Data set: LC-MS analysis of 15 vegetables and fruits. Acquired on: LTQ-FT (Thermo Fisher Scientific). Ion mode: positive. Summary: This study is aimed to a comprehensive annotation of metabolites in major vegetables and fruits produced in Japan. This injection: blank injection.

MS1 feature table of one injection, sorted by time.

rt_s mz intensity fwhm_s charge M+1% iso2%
304 409.189 6.0e3 21 - - -
304 747.863 5.9e3 9 - - -
304 1348.912 5.9e3 13 - - -
304 380.966 5.4e3 11 - - -
304 612.297 5.3e3 11 - - -
304 380.969 5.1e3 21 - - -
304 668.218 4.6e3 13 - - -
304 502.185 4.2e3 11 - - -
304 676.384 4.1e3 16 - - -
304 752.555 3.3e3 28 - - -
304 613.804 3.2e3 9 - - -
304 481.777 3.2e3 16 - - -
304 673.010 3.1e3 11 - - -
306 533.585 3.9e3 11 - - -
315 552.414 4.6e3 7 - - -
320 552.400 3.5e3 14 - - -
327 249.206 5.7e3 24 - - -
330 227.983 3.4e3 35 - - -
330 333.299 3.3e3 24 - - -
332 581.483 5.0e3 57 - - -
334 613.786 5.4e3 24 - - -
334 649.891 4.1e3 72 - - -
337 249.206 5.4e3 19 - - -
337 287.222 4.0e3 31 1 24 -
337 199.988 3.6e3 57 - - -
339 552.410 4.4e3 75 - - -
339 480.358 3.3e3 70 - - -
339 333.300 3.3e3 12 - - -
341 552.406 3.6e3 38 - - -
346 287.221 3.8e3 17 - - -
353 613.797 4.8e3 48 - - -
353 526.115 4.3e3 46 - - -
353 480.366 3.4e3 17 - - -
353 199.987 3.4e3 34 - - -
358 249.206 5.6e3 22 1 17 -
358 333.300 3.4e3 24 - - -
358 1221.989 3.2e3 322 - - -
370 581.492 4.0e3 22 - - -
370 287.222 3.8e3 66 - - -
370 552.419 3.8e3 24 - - -
370 649.901 3.4e3 22 - - -
375 526.107 4.0e3 39 - - -
375 690.511 3.4e3 41 - - -
382 199.988 3.6e3 71 - - -
385 249.206 6.2e3 86 1 17 -
395 613.776 4.5e3 24 - - -
395 581.474 3.8e3 15 - - -
395 552.394 3.8e3 32 - - -
404 526.112 3.2e3 15 - - -
412 690.497 3.6e3 12 - - -
412 649.882 3.4e3 12 - - -
414 581.472 4.4e3 64 - - -
419 526.088 4.4e3 34 - - -
419 613.765 4.3e3 39 - - -
419 581.463 4.2e3 34 - - -
419 649.868 3.3e3 39 - - -
421 552.410 3.8e3 56 - - -
424 613.789 4.1e3 37 - - -
424 581.486 3.9e3 24 - - -
424 690.510 3.3e3 22 - - -
424 649.892 3.2e3 32 - - -
431 532.581 3.2e3 47 - - -
434 287.222 4.0e3 37 - - -
446 613.763 3.2e3 13 - - -
454 552.407 3.4e3 22 - - -
454 649.888 3.4e3 20 - - -
454 581.480 3.2e3 7 - - -
454 690.504 3.1e3 17 - - -
459 333.300 3.5e3 12 - - -
459 552.399 3.2e3 42 - - -
471 581.491 3.4e3 15 - - -
471 526.108 3.3e3 32 - - -
471 649.897 3.2e3 7 - - -
473 613.810 3.6e3 17 - - -
478 613.774 3.7e3 10 - - -
478 581.471 3.6e3 12 - - -
478 526.094 3.6e3 30 - - -
478 552.399 3.6e3 10 - - -
483 581.483 3.8e3 12 - - -
488 287.222 3.6e3 45 1 19 -
491 391.284 6.5e3 42 1 27 -
493 581.477 3.3e3 15 - - -
498 249.206 4.8e3 40 - - -
503 581.456 3.5e3 22 - - -
503 333.299 3.3e3 10 - - -
503 613.761 3.2e3 20 - - -
508 649.873 3.2e3 20 - - -
516 613.777 4.3e3 35 - - -
516 581.478 4.2e3 20 - - -
516 649.880 3.5e3 35 - - -
518 249.206 4.0e3 47 - - -
518 325.210 3.1e3 65 - - -
528 391.284 6.1e3 118 - - -
528 526.097 3.7e3 37 - - -
528 287.221 3.3e3 15 1 20 -
531 333.300 3.1e3 32 1 26 -
543 613.785 3.9e3 15 - - -
543 552.409 3.4e3 15 - - -
543 690.505 3.3e3 35 - - -
546 581.481 3.7e3 18 - - -
